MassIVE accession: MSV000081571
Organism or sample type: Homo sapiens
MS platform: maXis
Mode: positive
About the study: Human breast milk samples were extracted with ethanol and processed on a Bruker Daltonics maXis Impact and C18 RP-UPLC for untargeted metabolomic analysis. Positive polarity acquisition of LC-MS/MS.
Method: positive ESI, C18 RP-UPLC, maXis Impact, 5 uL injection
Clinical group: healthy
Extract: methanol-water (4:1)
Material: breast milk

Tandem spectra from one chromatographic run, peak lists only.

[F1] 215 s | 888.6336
strong (>30%): 183.148 191.118 286.174
medium (5-30%): 86.098 120.082 189.124 211.143 287.180 348.156 614.314 622.043 680.807 691.809 751.377

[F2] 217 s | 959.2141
strong (>30%): 183.149 286.175
medium (5-30%): 211.144 212.149 287.178 337.107 385.242 721.995 858.648 858.901
weak (<5%): 184.150 602.903 858.396 887.686

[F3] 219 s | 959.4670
strong (>30%): 183.148 286.176
medium (5-30%): 86.095 189.121 211.143 212.146 235.068 287.179 337.095 356.697 632.324 858.369 858.414 880.479

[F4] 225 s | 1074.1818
strong (>30%): 286.176
medium (5-30%): 86.098 124.111 183.148 211.142 287.180 551.741 677.346 825.592 874.736 896.053 978.779 979.122 979.481

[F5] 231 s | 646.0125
strong (>30%): 333.062
medium (5-30%): 334.065 335.062 337.104
weak (<5%): 338.108

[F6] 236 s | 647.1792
strong (>30%): 333.061 337.106
medium (5-30%): 99.026 132.984 149.059 270.958 334.064 335.058 338.105 405.025 438.523 501.080 622.019 644.007

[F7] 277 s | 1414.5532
strong (>30%): 183.148 185.164 211.146 213.159 310.211 423.293 552.314 1414.551
medium (5-30%): 226.118 354.176 395.300 453.248 1143.646 1361.261

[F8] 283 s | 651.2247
strong (>30%): 337.103
medium (5-30%): 157.087 206.069 338.107 344.355 360.163 387.207 419.946 441.055 586.498 600.368 602.027 603.045 622.036

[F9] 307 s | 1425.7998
strong (>30%): 226.120 436.257 470.245 511.290
medium (5-30%): 183.151 211.144 257.125 323.176 437.261 624.370 640.884 697.365 893.493 1016.570

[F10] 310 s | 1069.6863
strong (>30%): 183.150 211.142 226.119 323.168
medium (5-30%): 110.070 115.086 280.165 354.174 436.258 453.247 511.286 598.308 640.384 1059.614

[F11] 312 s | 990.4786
strong (>30%): 183.149 211.142 226.117 436.253
medium (5-30%): 169.133 197.127 217.127 227.122 323.170 339.199 354.182 511.287 624.368 640.382

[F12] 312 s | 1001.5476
strong (>30%): 183.149 226.118
medium (5-30%): 169.132 198.121 211.143 268.126 286.142 323.176 327.171 340.178 399.220 436.257 624.377 873.554

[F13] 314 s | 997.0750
strong (>30%): 211.144 226.117
medium (5-30%): 101.070 115.089 183.148 198.121 268.127 286.139 323.170 381.215 436.253 507.224 511.284 697.369

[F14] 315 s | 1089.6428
strong (>30%): 183.148 198.124 211.143 226.118 286.139 323.171
medium (5-30%): 327.169 354.175 381.214 399.223 436.258 453.245 511.289 624.367

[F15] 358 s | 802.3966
strong (>30%): 337.273 538.291 556.301
medium (5-30%): 106.066 140.070 152.071 188.089 324.085 338.274 557.307 558.310 568.290 586.317 604.324

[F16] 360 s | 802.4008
strong (>30%): 337.276 556.300
medium (5-30%): 140.073 152.071 220.033 338.280 476.853 478.279 539.297 557.308 568.319 586.311 587.315 604.321

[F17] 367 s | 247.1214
strong (>30%): 229.110 247.124
medium (5-30%): 105.071 125.091 148.081 185.047 191.033 211.105

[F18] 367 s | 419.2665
strong (>30%): 247.122 265.132
medium (5-30%): 211.101 229.111 248.126 266.136 283.146

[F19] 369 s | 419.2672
strong (>30%): 247.121 265.132
medium (5-30%): 211.103 229.110 266.136 283.143
weak (<5%): 230.117 248.131 267.135 284.141 314.980

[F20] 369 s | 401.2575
strong (>30%): 229.112 247.122 265.133
medium (5-30%): 211.105 223.038 231.091 247.084 279.071 283.144 299.956 309.172 321.097 357.229 401.256

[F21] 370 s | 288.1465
strong (>30%): 247.121 265.133
medium (5-30%): 156.893 211.103 229.110 242.167 247.168 247.216 248.124 249.156 263.111 266.131 283.152 284.154

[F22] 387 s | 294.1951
strong (>30%): 131.001 149.013 167.022 257.142 275.153
medium (5-30%): 98.974 112.990 201.183 223.045 239.129 240.134 245.108 258.146 276.160

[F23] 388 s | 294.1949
strong (>30%): 149.012 275.153
medium (5-30%): 112.990 119.088 131.003 133.104 149.096 167.021 223.047 239.131 240.133 257.147 276.160 277.160

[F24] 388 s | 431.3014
strong (>30%): 149.011 167.022 223.047 275.153 293.161 331.181 349.190
medium (5-30%): 112.027 131.003 203.110 239.132 257.142 294.195 332.182

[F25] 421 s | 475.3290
strong (>30%): 275.152 293.162
medium (5-30%): 239.133 257.140 276.153 316.183
weak (<5%): 107.955 261.017 277.156 294.165 311.179 320.994 329.198 457.314

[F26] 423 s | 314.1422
strong (>30%): 105.034 149.060 275.154 293.163
medium (5-30%): 146.979 177.070 239.133 240.129 257.146 269.083 276.158 294.169 308.138 309.135

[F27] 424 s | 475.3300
strong (>30%): 275.154 293.162
medium (5-30%): 147.037 239.126 239.198 257.141 261.143 311.177 433.188 439.316
weak (<5%): 190.046 276.156 353.306 419.293

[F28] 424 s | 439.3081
strong (>30%): 275.151
medium (5-30%): 140.066 189.009 212.088 257.143 276.156 279.068 293.159 294.167 306.693 311.179 315.809 395.083 437.187

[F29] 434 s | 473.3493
strong (>30%): 149.012 167.024 217.126 223.049 285.175 303.183 322.227 359.209 377.220
medium (5-30%): 112.029 131.002 267.164 285.242 321.196

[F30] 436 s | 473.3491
strong (>30%): 223.050 303.184 322.226 359.212
medium (5-30%): 112.027 131.000 149.013 167.023 217.126 285.171 304.185 321.197 377.224 473.346

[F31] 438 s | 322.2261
strong (>30%): 283.162 303.182
medium (5-30%): 109.101 116.983 131.000 137.135 167.023 223.051 228.056 267.159 285.174 285.237 287.146 304.191

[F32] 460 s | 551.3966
strong (>30%): 197.118 319.193 337.205 374.257
medium (5-30%): 131.000 149.010 167.024 206.123 243.145 263.240 337.274 338.206 355.214 374.760

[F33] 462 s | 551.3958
strong (>30%): 197.120 337.207 374.258
medium (5-30%): 131.006 149.010 206.125 263.238 317.179 319.201 337.271 338.208 355.211 374.755 375.263

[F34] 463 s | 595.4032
strong (>30%): 317.179 335.190
medium (5-30%): 318.182 336.193
weak (<5%): 301.203 353.197

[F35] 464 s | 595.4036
strong (>30%): 317.178 335.190
medium (5-30%): 318.183 336.194
weak (<5%): 353.202

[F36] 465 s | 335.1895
strong (>30%): 317.178 335.189
medium (5-30%): 128.982 144.993 149.011 149.058 157.016 165.004 185.016 189.004 191.004 318.181 319.192 333.162

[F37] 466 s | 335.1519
strong (>30%): 140.985 317.178
medium (5-30%): 122.973 130.999 143.002 149.013 150.066 167.005 177.018 185.010 203.035 281.095 318.178 333.148

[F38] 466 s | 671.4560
strong (>30%): 317.178 335.189 337.205
medium (5-30%): 318.183 319.192 336.191 338.205 355.215 393.230 671.455
weak (<5%): 354.206

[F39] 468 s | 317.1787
strong (>30%): 317.178
medium (5-30%): 105.036 124.992 139.112 149.057 150.064 165.008 221.067 263.100 273.117 279.162 286.140 287.158 301.198

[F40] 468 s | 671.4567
strong (>30%): 317.178 335.188 336.198 337.203
medium (5-30%): 318.179 319.188 319.217 338.210 353.197 393.238 671.450
weak (<5%): 323.205 363.244 394.228

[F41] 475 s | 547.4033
strong (>30%): 311.189 329.200
medium (5-30%): 293.178 312.192 330.203 331.195
weak (<5%): 331.225 528.482

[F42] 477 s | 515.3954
strong (>30%): 223.049 231.144 313.204 331.215 350.258 350.758 387.240
medium (5-30%): 112.028 167.023 295.197 332.219 349.224 351.260 405.253

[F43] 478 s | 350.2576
strong (>30%): 167.023 313.208 331.218
medium (5-30%): 95.086 109.102 131.000 149.011 223.050 239.238 295.194 296.199 313.278 314.206 314.273

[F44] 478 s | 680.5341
strong (>30%): 353.266
medium (5-30%): 231.143 350.257 350.759 354.269
weak (<5%): 387.241

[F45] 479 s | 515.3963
strong (>30%): 223.050 231.143 331.216 350.257 387.242
medium (5-30%): 131.003 167.023 240.150 295.194 313.206 313.278 332.220 349.225 405.253

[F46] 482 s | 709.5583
strong (>30%): 353.267 379.282
medium (5-30%): 354.270 380.285
weak (<5%): 184.073 343.194

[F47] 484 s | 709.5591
strong (>30%): 353.266 379.283
medium (5-30%): 184.074 354.270 380.286 381.289
weak (<5%): 355.269 377.264

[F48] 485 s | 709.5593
strong (>30%): 353.266 379.282
medium (5-30%): 354.270 380.286

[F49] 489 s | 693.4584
strong (>30%): 337.167 339.162
medium (5-30%): 189.009 199.028 203.020 215.021 225.043 227.039 239.057 335.156 337.101 338.172 355.195 413.214

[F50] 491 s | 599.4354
strong (>30%): 337.205
medium (5-30%): 319.194 320.194 338.206 355.217
weak (<5%): 321.221 356.221

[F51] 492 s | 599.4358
strong (>30%): 337.206
medium (5-30%): 319.196 338.212 355.217 356.221
weak (<5%): 320.199 321.228 339.204

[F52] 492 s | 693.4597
strong (>30%): 189.006 337.105 337.168 339.164
medium (5-30%): 184.071 185.009 203.022 217.036 225.039 239.056 335.150 338.170 355.194 411.218

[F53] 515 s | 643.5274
strong (>30%): 643.527
medium (5-30%): 171.012 339.287 361.268 641.432
weak (<5%): 172.017 184.071 240.082 265.261 339.223 340.293 461.122 641.706 641.931

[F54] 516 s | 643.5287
strong (>30%): 643.528
medium (5-30%): 184.075 339.286 641.429
weak (<5%): 92.051 156.080 177.159 287.143 305.243 337.105 339.216 340.289 627.255 641.934

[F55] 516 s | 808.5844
strong (>30%): 146.984 184.074 625.515 626.514 749.516 808.579
medium (5-30%): 208.001 465.253 604.546 623.496 624.497 625.625 627.532 750.520

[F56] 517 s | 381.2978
strong (>30%): 131.001 142.995 157.015 170.994 174.988 176.986 185.011 189.006 191.002 199.028 203.022 381.298
medium (5-30%): 140.989 153.020

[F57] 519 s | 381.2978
strong (>30%): 131.000 143.000 161.009 171.000 174.989 181.053 185.010 189.006 191.002 199.028 203.021
medium (5-30%): 149.010 195.070 201.026

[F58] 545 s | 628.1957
strong (>30%): 223.062 225.043 285.009 299.062 300.063 303.024 355.073 356.072 357.069 359.028
medium (5-30%): 268.978 281.048 287.009 371.104

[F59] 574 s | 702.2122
strong (>30%): 184.073 299.062 355.071 359.027
medium (5-30%): 167.055 223.064 225.045 285.013 341.020 356.072 357.070 360.026 371.102 429.091

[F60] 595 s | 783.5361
strong (>30%): 184.073
medium (5-30%): 115.075 157.124 175.134 185.085 204.156 261.173 417.248 475.289 515.317 591.369 649.428 708.457 765.507

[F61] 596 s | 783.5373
strong (>30%): 184.073
medium (5-30%): 117.094 157.125 175.135 261.173 341.202 417.255 475.284 533.331 534.339 591.376 592.378 649.409 707.462

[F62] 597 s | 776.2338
strong (>30%): 299.061 355.071 359.031 371.101
medium (5-30%): 167.055 223.064 225.045 281.049 285.009 300.063 341.020 356.070 373.082 429.089

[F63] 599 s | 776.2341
strong (>30%): 223.065 299.062 355.070 356.071 359.029
medium (5-30%): 225.042 281.054 285.010 300.064 357.069 360.033 371.101 373.083 429.086

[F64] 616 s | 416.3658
strong (>30%): 151.075 191.108
medium (5-30%): 150.068 152.081 177.089 416.365
weak (<5%): 173.097 205.122

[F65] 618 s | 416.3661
strong (>30%): 151.075
medium (5-30%): 150.068 152.081 191.107 416.367
weak (<5%): 122.073 123.080 153.086 176.079 177.093 205.127
